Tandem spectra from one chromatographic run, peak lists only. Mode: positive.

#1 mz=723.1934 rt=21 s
104.0691 4
381.0782 100
382.0817 13
383.0780 11
622.0281 14

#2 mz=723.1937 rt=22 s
104.0695 20
208.9709 9
248.8946 9
381.0781 100
382.0824 12
383.0776 12
622.0258 35
623.0246 5

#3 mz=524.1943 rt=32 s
119.0479 10
123.0427 14
136.0748 72
137.0784 7
147.0426 12
148.0474 4
165.0538 100
166.0567 10
182.0803 91
183.0833 11

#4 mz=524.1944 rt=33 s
119.0475 8
123.0429 16
136.0744 71
137.0777 8
147.0431 15
165.0540 99
166.0576 11
182.0803 100
183.0835 8

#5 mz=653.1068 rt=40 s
97.0275 16
112.0481 4
135.0305 4
136.0598 100
137.0613 5
152.0556 49
153.0566 6
163.0365 9
176.9928 17
193.0465 4
250.0890 4
306.0459 5
307.0328 8
348.0700 10
428.0232 5
540.0493 21
541.0520 5
542.0608 5

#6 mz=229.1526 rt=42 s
84.0807 5
96.0789 21
96.1032 6
98.0613 5
100.0771 4
104.0565 4
114.0536 19
114.0877 9
116.0682 7
124.0733 12
126.0928 7
133.0727 4
140.0782 5
142.0849 100
143.0883 13
147.0101 5
201.1662 5
229.1526 97

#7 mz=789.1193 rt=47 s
151.0743 84
152.0777 7
168.1015 21
622.0254 100
623.0278 17

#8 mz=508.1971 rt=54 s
120.0794 100
121.0832 13
130.1146 4
131.0450 8
149.0582 12
166.0855 73
167.0899 12
173.0529 4
184.0566 4

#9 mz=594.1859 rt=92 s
99.0424 12
123.0438 18
147.0445 100
152.0583 12
153.0512 11
165.0504 13
166.0920 17
168.0540 10
173.0254 12
173.0568 13
175.0425 10
185.0250 16
187.0825 11
214.0567 16
232.0672 11
252.1068 12
283.8582 12
293.1023 14

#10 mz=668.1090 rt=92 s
129.0602 9
136.0616 100
137.0614 10
152.0582 22
163.0432 8
167.0357 9
179.0720 10
214.0566 10
237.0366 8
279.1310 11
428.9317 8
507.2968 8
516.0853 8
558.0103 13
570.1457 9
571.1372 9
622.0316 24
623.0377 8

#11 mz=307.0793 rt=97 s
97.0309 5
98.9820 5
109.0528 4
119.0372 6
135.0299 38
136.0616 100
137.0614 4
152.0559 77
153.0417 16

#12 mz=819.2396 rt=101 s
188.0709 79
189.0745 8
205.0978 100
206.1006 12
462.1019 4

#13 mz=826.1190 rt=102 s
188.0707 38
189.0743 5
205.0972 20
622.0287 100
623.0314 17

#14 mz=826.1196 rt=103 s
188.0707 41
189.0741 4
205.0965 19
622.0291 100
623.0302 13

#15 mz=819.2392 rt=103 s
97.0291 5
136.0618 12
146.0591 4
188.0706 57
189.0729 9
205.0972 100
206.1007 13
462.1021 36
463.1036 8

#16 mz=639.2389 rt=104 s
146.0586 9
188.0706 100
189.0727 15
190.0804 4
205.0954 26
463.1111 5

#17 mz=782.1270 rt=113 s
144.0806 100
145.0834 12
161.1055 20
162.1103 6
205.1077 4
251.1357 9
622.0258 25

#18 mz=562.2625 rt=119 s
163.0386 12
180.0883 100
181.0890 9
234.1089 5
251.1389 26
252.1437 7
312.1309 8

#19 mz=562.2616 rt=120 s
163.0376 13
180.0890 100
181.0906 15
251.1386 17
252.1392 5
312.1295 11

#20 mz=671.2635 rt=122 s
135.0440 6
160.0945 7
163.0381 38
164.0452 10
175.1216 6
188.0702 11
234.1108 27
234.1770 5
251.1392 100
252.1422 14
253.1436 5
255.0167 5
261.0789 5
267.1474 5
393.0685 5
414.1948 5
422.1193 5
443.1187 5

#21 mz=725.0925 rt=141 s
104.0706 72
127.0380 7
163.0362 9
225.0450 9
270.9958 7
296.0462 7
305.1365 7
331.9486 10
362.9856 7
369.0568 8
415.9728 8
478.0132 8
540.0039 13
621.8298 7
622.0285 100
623.0292 39
625.6585 7
644.0110 9

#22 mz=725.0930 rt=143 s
87.0642 9
104.0702 25
152.0532 7
205.0479 9
226.8833 7
274.9380 8
365.1557 7
367.1075 7
377.0795 8
415.9729 9
467.9335 7
535.0887 8
558.0512 8
610.5322 7
622.0283 100
623.0257 13
632.9460 7
644.0047 11

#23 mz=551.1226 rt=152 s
117.0335 12
135.0425 18
136.0464 6
145.0273 12
163.0387 100
164.0425 15
200.9902 7
218.9941 11
237.0063 9
273.0252 6
333.0255 8
365.0592 7
375.0338 11
393.0471 28
394.0489 7
411.0546 17
412.0659 8
429.0695 20

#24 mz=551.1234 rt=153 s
117.0322 5
135.0435 12
145.0288 15
146.0325 7
163.0388 100
164.0413 16
165.0448 5
194.0782 5
218.9960 6
237.0053 10
315.0175 6
349.0255 5
365.0573 5
375.0321 7
393.0536 11
411.0587 16
429.0723 14
430.0799 9

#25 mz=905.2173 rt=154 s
130.0612 4
145.0280 8
163.0386 100
164.0439 17
393.0512 4
551.1290 6
747.1435 53
748.1497 19
749.1466 5

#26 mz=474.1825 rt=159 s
118.0839 6
120.0654 4
163.0402 15
180.0877 100
181.0882 11
201.1238 5
246.1968 4
292.1859 12

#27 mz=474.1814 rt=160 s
85.0812 7
118.0921 6
126.0762 8
129.1117 7
136.0601 7
136.0819 7
138.9663 6
163.0407 10
164.0433 6
180.0872 100
180.1380 11
181.0911 20
183.1797 6
210.1088 7
218.9954 7
237.0000 7
312.1264 6
366.7687 7

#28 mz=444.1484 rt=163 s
116.0130 4
116.0696 22
130.0557 5
133.0603 4
138.0539 4
165.0192 10
167.0345 100
168.0347 22
170.0222 10
177.0026 4
188.0613 4
198.0281 5
243.9995 5
286.0669 4

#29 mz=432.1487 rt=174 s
104.0693 10
139.0361 5
163.0379 5
165.0179 9
167.0342 100
168.0371 12

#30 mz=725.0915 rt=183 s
104.0705 33
139.0436 6
158.9919 7
241.1071 6
324.3740 6
348.0799 6
357.1001 11
365.1072 14
427.0930 6
429.0471 6
503.0156 6
540.0169 6
622.0307 100
623.0416 15
623.1645 6
644.0003 8
645.0088 7
648.0827 6

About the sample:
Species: Solanum tuberosum
Acquired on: maXis Impact
Preparation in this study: Potato samples processed by six cooking methods, extracted, 5 ul injected on C18 reversed-phase UHPLC, Bruker maXis Impact, positive-mode LC-MS/MS.
Run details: method: C18 reversed-phase, positive polarity, maXis Impact; strain: Purple Majesty; flesh color: Purple; material: potato tuber; treatment: Microwaved
Data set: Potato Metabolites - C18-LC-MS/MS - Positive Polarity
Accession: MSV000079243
